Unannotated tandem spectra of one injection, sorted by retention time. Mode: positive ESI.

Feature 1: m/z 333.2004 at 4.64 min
333.2003 | 999
173.1326 | 337
259.2074 | 218
287.2143 | 209
211.1509 | 153
305.2137 | 142
269.1914 | 133
254.1823 | 132
304.1978 | 130
306.2147 | 130
201.1550 | 129
230.1122 | 114
216.1611 | 110
231.1354 | 108
271.2077 | 108
245.1466 | 106
277.2432 | 106
229.1982 | 100

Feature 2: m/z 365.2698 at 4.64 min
262.2077 | 999
207.1453 | 515
228.1255 | 503
243.1440 | 478
263.2186 | 478
303.2189 | 471
319.1666 | 459
243.1705 | 453
241.1174 | 441
141.0913 | 434
233.1217 | 434
239.0811 | 422
302.1700 | 341
350.2737 | 341
277.2269 | 323
317.1871 | 323
307.2666 | 310
363.1413 | 298

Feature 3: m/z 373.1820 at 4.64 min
371.2416 | 999
271.2359 | 228
371.1718 | 198
173.0787 | 176
121.1002 | 158
336.2213 | 143
128.9544 | 141
357.2060 | 125
333.1651 | 120
371.1303 | 116
148.0629 | 112
357.2789 | 107
280.0702 | 103
355.1573 | 103
306.2223 | 96
245.1374 | 94
331.8626 | 94
240.2215 | 89

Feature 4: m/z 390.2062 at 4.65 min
373.1906 | 999
374.1917 | 200
245.1531 | 171
173.1582 | 126
343.1374 | 124
173.0811 | 118
118.0844 | 113
348.1855 | 108
319.1704 | 106
307.0823 | 100
375.1761 | 89
301.1237 | 87
167.0335 | 85
322.8452 | 81
373.0992 | 77
217.1206 | 76
353.2609 | 69
373.1274 | 69

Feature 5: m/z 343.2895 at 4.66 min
240.2318 | 999
343.2946 | 276
241.2348 | 189
226.2159 | 66

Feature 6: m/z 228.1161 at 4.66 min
228.1198 | 999
211.1330 | 656
193.1196 | 370
175.1128 | 190
137.0577 | 156
107.0863 | 139
143.1055 | 117
191.9305 | 96
139.0748 | 94
201.1667 | 90
211.1760 | 90
147.1169 | 79
135.9585 | 61

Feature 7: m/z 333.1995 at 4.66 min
317.2073 | 999
269.1972 | 732
287.2081 | 585
191.1070 | 525
149.0556 | 493
163.0735 | 465
245.1847 | 442
124.9994 | 419
225.1413 | 405
289.2169 | 405
153.1007 | 400
147.0776 | 396
280.0757 | 391
131.0020 | 378
261.2191 | 368
241.2039 | 350
155.0169 | 336
251.1800 | 327

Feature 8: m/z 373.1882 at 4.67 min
371.2371 | 999
355.1795 | 620
282.1805 | 502
200.1287 | 470
207.0596 | 379
228.9775 | 374
234.1679 | 347
327.1970 | 315
319.2176 | 306
357.1974 | 297
303.2270 | 233
313.1505 | 233
329.1735 | 100
123.0297 | 82

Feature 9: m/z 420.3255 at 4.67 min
206.1377 | 999
270.2409 | 890
176.0726 | 723
254.1425 | 643
381.2084 | 609
162.1072 | 597
330.2993 | 580
356.1520 | 580
163.1594 | 568
359.0247 | 540
103.0874 | 505
270.2872 | 482
156.0680 | 459
252.1462 | 459
296.0965 | 442
363.2560 | 431
376.3026 | 425
247.0477 | 390

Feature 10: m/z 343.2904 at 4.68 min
240.2293 | 999
241.2349 | 167
226.2151 | 164
183.1734 | 86
194.0128 | 48
341.2334 | 42

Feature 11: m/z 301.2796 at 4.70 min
240.2311 | 999
241.2346 | 126

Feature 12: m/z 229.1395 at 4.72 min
186.9474 | 999
172.1369 | 769
229.1417 | 690
211.9844 | 539
198.0998 | 524
193.1239 | 503
206.8921 | 366
163.9239 | 352
164.0693 | 294
179.9262 | 101

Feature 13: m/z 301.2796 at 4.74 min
240.2313 | 999
241.2348 | 213
283.1789 | 55
123.1180 | 44
255.2182 | 44
285.1866 | 43
143.1075 | 41

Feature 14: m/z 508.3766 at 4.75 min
89.0590 | 999
133.0872 | 816
215.1264 | 798
205.1438 | 735
193.0489 | 563
502.8145 | 551
492.3475 | 517
245.0754 | 511
279.2119 | 511
411.9470 | 511
413.2747 | 505
162.0616 | 494
372.2357 | 471
117.0934 | 465
466.2950 | 454
200.0425 | 431
454.2502 | 419
459.9909 | 408

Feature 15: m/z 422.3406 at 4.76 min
422.3455 | 999
330.2990 | 208
286.2738 | 179
250.1584 | 41
290.2661 | 29
212.1896 | 28
384.3410 | 25
149.0219 | 25
287.2748 | 24
176.1429 | 23
332.2152 | 21
195.1479 | 21
198.9027 | 20
210.2214 | 19
420.2074 | 19
242.8479 | 18
331.3056 | 18
420.3629 | 18

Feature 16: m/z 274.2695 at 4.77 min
255.2071 | 999
159.0156 | 485
181.0902 | 412
213.2417 | 379
212.2409 | 375
227.1350 | 365
199.1709 | 324
228.2265 | 125
221.0486 | 83
240.1251 | 83
272.0930 | 69

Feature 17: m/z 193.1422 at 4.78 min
95.0716 | 999
83.0736 | 976
135.0465 | 964
168.8920 | 953
82.0676 | 569

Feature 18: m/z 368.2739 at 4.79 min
167.1049 | 999
368.2769 | 786
324.2279 | 483
173.1332 | 356
323.2159 | 324
291.0825 | 284
239.1780 | 243
259.2048 | 240
303.1909 | 231
331.1890 | 224
105.0771 | 204
189.0882 | 187
199.1460 | 183
351.2267 | 178
195.1054 | 166
333.2038 | 166
149.0994 | 160
161.0970 | 160

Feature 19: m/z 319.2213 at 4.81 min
273.2223 | 999
301.2144 | 572
255.2117 | 493
274.2245 | 215
302.2175 | 131
109.1013 | 125
199.1482 | 125
256.2122 | 118
191.1411 | 101
123.1195 | 100
173.1323 | 98
193.1219 | 90
263.1649 | 77
245.2260 | 72
147.1156 | 70
212.2350 | 67
163.1171 | 64
175.1451 | 59

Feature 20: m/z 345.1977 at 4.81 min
226.2172 | 999
343.1856 | 932
227.2177 | 343
300.1001 | 343
179.1259 | 273
240.2369 | 270
327.1606 | 260
199.1353 | 256
309.1085 | 253
219.0200 | 236
331.1962 | 233
140.0679 | 213
325.1765 | 190
183.1702 | 176
204.1156 | 176
303.0135 | 126
280.2088 | 123
343.2908 | 100

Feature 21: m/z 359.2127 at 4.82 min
359.2154 | 999
319.2277 | 139
341.2097 | 139
357.2017 | 108
200.1503 | 94
240.2334 | 82
229.1998 | 69
303.2003 | 69
323.2055 | 68
319.1891 | 66
296.1905 | 63
150.0081 | 57
297.2141 | 57
301.1925 | 53
229.0264 | 52
191.1474 | 51
301.2212 | 49
255.2030 | 47

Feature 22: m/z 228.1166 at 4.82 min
164.0733 | 999
145.9564 | 672
98.1021 | 638
221.0168 | 491
209.1709 | 448
204.9723 | 422

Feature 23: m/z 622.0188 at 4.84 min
622.0259 | 999
393.9693 | 96
539.9991 | 85
153.0906 | 77
267.9372 | 72
350.2146 | 69
254.9238 | 61
133.0907 | 60
333.9485 | 60
247.9309 | 60
455.1198 | 57
429.1106 | 56
619.4314 | 56
413.9759 | 54
381.2025 | 52
287.1558 | 49
473.1682 | 49
477.9908 | 45

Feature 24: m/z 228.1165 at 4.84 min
174.0940 | 999
166.1687 | 868
169.0821 | 644
203.0399 | 644

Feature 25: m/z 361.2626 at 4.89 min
226.2145 | 999
212.2347 | 890
213.2365 | 161
359.2271 | 137
237.1169 | 119
227.2255 | 97
343.7091 | 69
244.0805 | 67
193.0584 | 66
255.1951 | 66
359.1500 | 63
341.2421 | 60
199.1484 | 55
348.0710 | 53
303.7869 | 52
173.1305 | 49
256.2598 | 48
308.9380 | 48

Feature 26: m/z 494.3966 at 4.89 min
494.4026 | 999
300.2962 | 208
173.0626 | 154
256.2628 | 121
187.1339 | 119
123.0864 | 116
491.3246 | 116
369.2662 | 115
204.0766 | 113
257.2640 | 112
379.1942 | 111
410.1830 | 95
471.7883 | 94
406.0974 | 93
271.1990 | 92
344.3184 | 91
308.7626 | 88
492.3641 | 88

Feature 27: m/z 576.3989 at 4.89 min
576.3964 | 999
408.2180 | 615
89.0626 | 392
401.2183 | 330
244.1262 | 284
409.2222 | 242
422.5205 | 238
193.0541 | 236
237.0784 | 232
133.0859 | 228
400.3083 | 226
407.2140 | 222
227.1301 | 220
166.0877 | 218
457.2061 | 216
162.1091 | 201
115.0710 | 191
548.2670 | 187

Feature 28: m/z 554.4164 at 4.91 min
552.4127 | 999
374.3223 | 347
220.1494 | 312
286.2716 | 276
536.4072 | 211
89.0616 | 189
349.1777 | 184
191.0339 | 175
198.1431 | 163
482.1040 | 160
528.7036 | 160
305.0595 | 157
514.9396 | 157
531.1396 | 151
474.1384 | 148
502.1535 | 148
300.2863 | 146
281.1047 | 143

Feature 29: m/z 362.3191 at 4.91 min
362.3242 | 999
226.2137 | 268
212.2387 | 258
269.1993 | 59
360.2241 | 52
359.8135 | 52
360.2555 | 52
360.7521 | 50
165.1249 | 48
343.1961 | 48
181.1217 | 47
213.2330 | 45
299.1939 | 42
303.2300 | 40
103.0767 | 39
205.1508 | 30
347.2769 | 29
345.1544 | 28

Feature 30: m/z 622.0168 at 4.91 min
620.4304 | 999
452.2444 | 577
400.3040 | 337
453.2502 | 317
444.3208 | 271
89.0604 | 194
451.2360 | 165
244.1152 | 162
177.1183 | 159
413.9764 | 157
288.1364 | 154
477.9899 | 151
540.0032 | 146
243.1215 | 141
445.3255 | 135
487.3476 | 124
475.9939 | 123
232.1207 | 117

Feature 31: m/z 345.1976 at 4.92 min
227.1982 | 999
226.2166 | 875
219.1189 | 653
300.7881 | 607
343.1822 | 581
272.2071 | 555
238.1335 | 529
180.1464 | 516
155.1018 | 496
269.1949 | 483
113.0418 | 464
300.2902 | 464
290.0602 | 437
299.9323 | 431
267.0246 | 405
241.1160 | 379
223.1468 | 366
308.0819 | 340

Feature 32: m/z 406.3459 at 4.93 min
406.3517 | 999
212.2361 | 355
213.2398 | 32
341.2411 | 17
183.1345 | 16
194.9490 | 16
171.1369 | 15
257.2708 | 15

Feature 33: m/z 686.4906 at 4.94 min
374.3295 | 999
462.3798 | 658
506.4049 | 490
668.4962 | 434
177.1106 | 431
418.3550 | 414
684.5173 | 360
308.2032 | 321
133.0827 | 313
374.2829 | 313
286.2748 | 306
562.4201 | 300
419.3529 | 289
264.1812 | 272
206.0646 | 268
684.3967 | 259
228.2757 | 252
357.1959 | 244

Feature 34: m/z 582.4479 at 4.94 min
388.3382 | 999
193.0491 | 744
385.0929 | 684
432.3699 | 580
579.3719 | 503
103.0777 | 423
228.1342 | 384
110.0366 | 363
157.0448 | 363
357.2050 | 353
244.1677 | 332
580.4182 | 321
206.0585 | 314
300.2863 | 297
177.0947 | 290
194.8404 | 279
221.1547 | 279
147.1019 | 276

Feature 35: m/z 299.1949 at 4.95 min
145.1013 | 999
255.2093 | 329
297.1881 | 280
197.1286 | 190
169.0977 | 169
253.1954 | 119
297.2560 | 117
245.1529 | 114
159.1225 | 105
175.1479 | 85
171.1181 | 84
119.0916 | 80
205.1245 | 80
257.2515 | 80
284.1896 | 80
151.1176 | 78
162.0997 | 77
172.1208 | 74

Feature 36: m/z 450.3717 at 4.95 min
450.3777 | 999
212.2356 | 332
213.2403 | 57
166.0842 | 14

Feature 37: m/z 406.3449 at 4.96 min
212.2375 | 999
213.2393 | 140
373.2307 | 85
269.1716 | 82
131.0714 | 80
190.1093 | 78
349.0003 | 77
237.1414 | 71
292.1908 | 66
256.2451 | 64
359.2534 | 62
256.2668 | 54
286.2458 | 53

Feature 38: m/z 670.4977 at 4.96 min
388.3434 | 999
476.3964 | 652
432.3619 | 481
133.0835 | 451
206.0562 | 339
255.1760 | 316
389.3367 | 316
386.0871 | 308
357.2023 | 294
622.3333 | 291
165.1005 | 285
177.1154 | 269
336.1138 | 260
369.1526 | 260
517.1714 | 252
667.3967 | 252
453.1807 | 249
271.1499 | 243

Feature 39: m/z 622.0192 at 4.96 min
540.0121 | 999
455.9850 | 497
146.0984 | 309
184.0472 | 306
177.1211 | 297
477.9919 | 257
249.9870 | 254
87.0441 | 240
558.2330 | 236
287.1477 | 231
269.9323 | 226
406.1152 | 222
310.9961 | 219
476.0019 | 205
227.9460 | 200
456.2142 | 200
264.1443 | 198
473.2480 | 198

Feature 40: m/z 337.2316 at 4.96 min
273.2190 | 999
187.1474 | 400
301.2137 | 370
335.2172 | 298
271.2030 | 262
255.2087 | 254
319.2272 | 201
289.2103 | 164
296.0415 | 141
185.1300 | 137
317.2137 | 132
243.2132 | 128
245.1584 | 127
272.2097 | 125
320.2236 | 118
318.2182 | 117
215.1507 | 116
191.1468 | 113

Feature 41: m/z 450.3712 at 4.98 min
212.2362 | 999
407.3340 | 755
254.2129 | 623
236.1181 | 504
274.9806 | 462
201.1618 | 450
312.2441 | 421
315.1738 | 372
103.0658 | 351
448.3130 | 330
433.3771 | 310
447.3166 | 310
101.0659 | 301
411.2855 | 301
431.2451 | 297
165.0892 | 277
421.3307 | 277
189.1744 | 268

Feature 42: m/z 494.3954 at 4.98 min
212.2347 | 999
228.1256 | 811
133.0855 | 525
383.2603 | 516
449.3426 | 497
238.1477 | 441
229.1626 | 408
230.2488 | 389
295.0663 | 389
355.2263 | 375
203.1034 | 370
384.0980 | 370
411.1960 | 370
448.0976 | 366
435.3292 | 361
189.1592 | 352
255.2534 | 352
205.1390 | 342

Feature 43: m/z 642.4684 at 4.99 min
133.0871 | 999
640.4618 | 773
206.0515 | 663
438.2457 | 537
97.0663 | 522
200.1459 | 512
87.0439 | 492
266.1690 | 482
396.2549 | 477
530.9937 | 427
192.1100 | 412
347.1667 | 412
398.1500 | 391
463.2952 | 386
359.2161 | 371
507.2676 | 371
400.9512 | 356
307.2539 | 351

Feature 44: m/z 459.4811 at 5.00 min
230.2474 | 999
459.4878 | 269
231.2513 | 208

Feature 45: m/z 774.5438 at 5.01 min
506.4048 | 999
507.4062 | 674
462.3768 | 668
226.2532 | 666
418.3450 | 433
550.4332 | 420
772.4673 | 349
757.5400 | 320
264.1742 | 309
602.3616 | 254
303.1678 | 244
772.5529 | 241
172.1440 | 231
374.3236 | 220
508.4276 | 220
309.2085 | 218
191.1252 | 212
193.0459 | 212

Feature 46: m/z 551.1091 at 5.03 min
193.0484 | 999
385.0898 | 489
149.0233 | 303
533.1075 | 181
386.0958 | 136
341.0627 | 89
194.0534 | 86

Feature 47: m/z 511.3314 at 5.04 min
509.3527 | 999
89.0609 | 889
491.2275 | 880
113.0578 | 843
450.1983 | 843
311.1734 | 779
492.3586 | 770
133.0870 | 752
326.1057 | 733
451.1493 | 706
228.1150 | 696
155.0723 | 678
474.1863 | 669
350.1127 | 632
476.1065 | 632
101.0628 | 614
452.1502 | 614
317.2057 | 587

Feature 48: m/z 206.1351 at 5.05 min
188.1262 | 999
126.0994 | 267
103.0836 | 244
135.9724 | 155
147.0054 | 94
171.0984 | 83
191.0189 | 45

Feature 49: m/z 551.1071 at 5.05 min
193.0499 | 999
385.0917 | 495
149.0235 | 290
533.1089 | 175
194.0522 | 113
341.0618 | 69
150.0251 | 66
228.1195 | 57
534.1136 | 50
386.0913 | 47
207.1408 | 47
342.0742 | 41

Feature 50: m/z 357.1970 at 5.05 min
190.0176 | 999
355.2087 | 773
212.0203 | 567
167.1453 | 502
187.0346 | 497
191.1772 | 487
340.2005 | 482
317.2139 | 467
303.0373 | 462
300.0316 | 437
99.9909 | 397
250.0221 | 392
326.0557 | 392
204.9798 | 387
181.1213 | 377
335.0563 | 377
314.2289 | 357
239.1099 | 331

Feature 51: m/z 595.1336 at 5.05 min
193.0488 | 999
385.0934 | 614
237.0760 | 582
577.1322 | 577
429.1163 | 337
578.1345 | 280
149.0235 | 231
341.0637 | 150
386.0974 | 142
194.0537 | 128
430.1219 | 116
579.1334 | 78
238.0767 | 70
359.0814 | 51

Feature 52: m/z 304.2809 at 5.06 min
256.2644 | 999
256.2134 | 515
259.2040 | 503
302.2131 | 408
257.2473 | 404
285.2070 | 404
256.3035 | 389
285.2247 | 333
205.1200 | 313
119.0821 | 282
201.1693 | 258
240.2324 | 254
288.2088 | 230
123.1142 | 202
147.1196 | 202
241.1945 | 174
242.2470 | 167
256.7458 | 159

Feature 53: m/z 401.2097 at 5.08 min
201.1086 | 999
358.2009 | 751
285.1721 | 454
399.2696 | 340
359.2217 | 325
261.1876 | 264
191.9186 | 260
329.1540 | 248
364.1661 | 248
341.2088 | 230
322.3110 | 221
384.2686 | 218
204.1512 | 211
129.0563 | 199
329.2410 | 193
359.1589 | 184
342.1964 | 169
399.1534 | 113

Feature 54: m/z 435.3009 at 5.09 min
101.0592 | 999
228.1212 | 627
221.1534 | 453
418.3001 | 438
381.2791 | 412
417.3171 | 383
418.3356 | 317
399.2824 | 283
417.2997 | 276
187.1475 | 270
173.1414 | 244
219.1427 | 217
387.4010 | 206
433.2353 | 187
229.1387 | 185
417.2397 | 183
231.1346 | 181
400.2998 | 181

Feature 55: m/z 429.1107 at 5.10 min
429.1162 | 999
385.0910 | 769
341.0662 | 366
193.0519 | 319
237.0719 | 236
359.0747 | 159
154.9673 | 141
390.1889 | 141
317.2173 | 123
400.0964 | 112
409.2224 | 110
346.1396 | 102
307.0918 | 99
412.2393 | 99
342.0775 | 91
366.1046 | 91
173.1062 | 89
254.2511 | 89

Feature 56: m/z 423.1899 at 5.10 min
206.0578 | 999
343.2491 | 944
171.1395 | 814
303.1876 | 721
95.0851 | 694
318.8642 | 684
267.1737 | 675
263.1309 | 647
155.1075 | 509
406.3165 | 444
407.2857 | 444
352.9874 | 435
331.1634 | 379
376.2017 | 324
369.1465 | 314
421.2859 | 314
302.0382 | 185

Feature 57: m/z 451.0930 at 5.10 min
451.0945 | 999
435.3218 | 473
203.0824 | 372
212.2003 | 366
317.2090 | 366
236.1437 | 317
447.7691 | 300
89.0596 | 297
245.1483 | 297
445.2852 | 297
395.2675 | 284
432.0176 | 258
437.3162 | 258
448.7812 | 248
163.0742 | 242
194.8734 | 215
310.2035 | 212
185.0544 | 209

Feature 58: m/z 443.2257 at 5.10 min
429.1113 | 999
399.1745 | 826
169.0862 | 474
441.2598 | 474
356.1331 | 445
322.9973 | 436
381.1456 | 394
177.1056 | 377
369.1258 | 364
338.0248 | 356
245.1466 | 343
171.1404 | 334
303.1006 | 334
399.2477 | 334
355.2251 | 326
400.1723 | 318
166.0978 | 309
228.1273 | 284

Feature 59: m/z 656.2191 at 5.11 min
228.1196 | 999
177.1154 | 237
654.4069 | 205
307.0496 | 202
264.0825 | 180
87.0437 | 178
652.8505 | 162
339.1939 | 152
208.0627 | 147
281.1910 | 142
161.1158 | 140
444.3257 | 140
654.3021 | 138
230.1188 | 135
527.2579 | 133
312.9294 | 132
335.0149 | 130
363.2403 | 128

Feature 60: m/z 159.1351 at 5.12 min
159.1387 | 999
104.0790 | 221
113.9635 | 180
141.1312 | 177
126.1167 | 52

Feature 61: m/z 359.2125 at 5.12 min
357.2079 | 999
251.1418 | 588
109.1026 | 459
226.2143 | 416
237.8885 | 330
242.0654 | 306
121.1001 | 287
271.1771 | 258
312.2397 | 239

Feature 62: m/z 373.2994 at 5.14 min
254.2473 | 999
255.2503 | 181
256.2599 | 67
371.2233 | 63

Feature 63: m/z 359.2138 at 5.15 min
359.2165 | 999
357.2124 | 771
193.0549 | 415
113.9634 | 353
355.1479 | 323
196.8559 | 274
89.0463 | 238
313.1919 | 238
113.0616 | 222
177.1167 | 202
317.1638 | 196
296.0576 | 173
301.2139 | 166
315.0623 | 95
309.1445 | 46

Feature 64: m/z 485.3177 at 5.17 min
263.1822 | 999
173.1393 | 858
101.0600 | 813
227.0386 | 813
236.1438 | 778
241.1630 | 778
443.1332 | 751
249.1521 | 743
249.1773 | 734
161.1148 | 725
450.3130 | 725
175.1467 | 716
327.2026 | 707
429.3245 | 681
220.1405 | 672
301.2110 | 663
337.2474 | 637
391.2014 | 637

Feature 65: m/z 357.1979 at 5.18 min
357.1996 | 999
339.1945 | 252
271.2035 | 68
340.1911 | 47
295.2027 | 31
306.2010 | 30
317.2133 | 27
143.0762 | 25
133.0683 | 24
263.2121 | 23
321.1140 | 22
355.2208 | 21
315.2332 | 21
302.2205 | 19
275.2652 | 17
199.1447 | 16
355.3281 | 15
355.0511 | 13

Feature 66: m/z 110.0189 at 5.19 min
99.0120 | 999
98.0142 | 773
87.0004 | 268

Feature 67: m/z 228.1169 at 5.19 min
228.1200 | 999
224.0899 | 100
212.2375 | 95
221.9059 | 89
145.9345 | 88
123.1211 | 87
193.9300 | 87
97.9931 | 61

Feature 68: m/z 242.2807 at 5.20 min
242.2837 | 999
233.0728 | 125
157.0500 | 115
121.0975 | 113
125.0988 | 99
161.0983 | 80
219.8759 | 71

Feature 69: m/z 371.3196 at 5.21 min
268.2620 | 999
269.2659 | 154

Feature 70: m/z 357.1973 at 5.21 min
339.1926 | 999
348.1734 | 492
123.1121 | 476
340.1966 | 430
339.2360 | 424
338.2502 | 373
309.2581 | 347
320.2552 | 341
257.1403 | 326
321.2034 | 321
320.2298 | 305
285.1366 | 274
337.2236 | 254
339.0548 | 233
355.2698 | 192
229.1024 | 176
221.0923 | 93

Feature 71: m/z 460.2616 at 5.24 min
119.0858 | 999
415.2121 | 940
416.2132 | 316
281.1392 | 268
135.0793 | 264
120.0862 | 218
362.3312 | 125
129.0572 | 49
147.0664 | 49

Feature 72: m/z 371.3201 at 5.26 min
268.2623 | 999
371.3250 | 287
269.2654 | 149

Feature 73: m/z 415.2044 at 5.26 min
119.0861 | 999
415.2101 | 217
135.0832 | 180
342.2789 | 111
113.9608 | 77
255.1406 | 75
91.0548 | 70
335.0935 | 67
147.0627 | 63
401.2117 | 60
193.9192 | 59
161.0932 | 54
315.1704 | 52
357.2036 | 52
185.0534 | 50
226.0950 | 49
195.0456 | 47
118.8988 | 45

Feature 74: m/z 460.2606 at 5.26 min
415.2143 | 999
119.0861 | 815
281.1366 | 457
416.2097 | 333
362.3267 | 164
158.9581 | 138
135.0788 | 125
417.2156 | 125
129.0535 | 114
120.0900 | 107
193.9132 | 102
282.1367 | 95
211.9375 | 93
412.1518 | 84
458.1747 | 78
415.1628 | 77
418.1310 | 77
261.9874 | 76

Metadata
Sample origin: Homo sapiens
MS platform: maXis
Preparation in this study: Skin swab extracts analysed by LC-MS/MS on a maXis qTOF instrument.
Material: skin swab extract
Dataset: skin swabs
Tags: skin swabs, lesions
MassIVE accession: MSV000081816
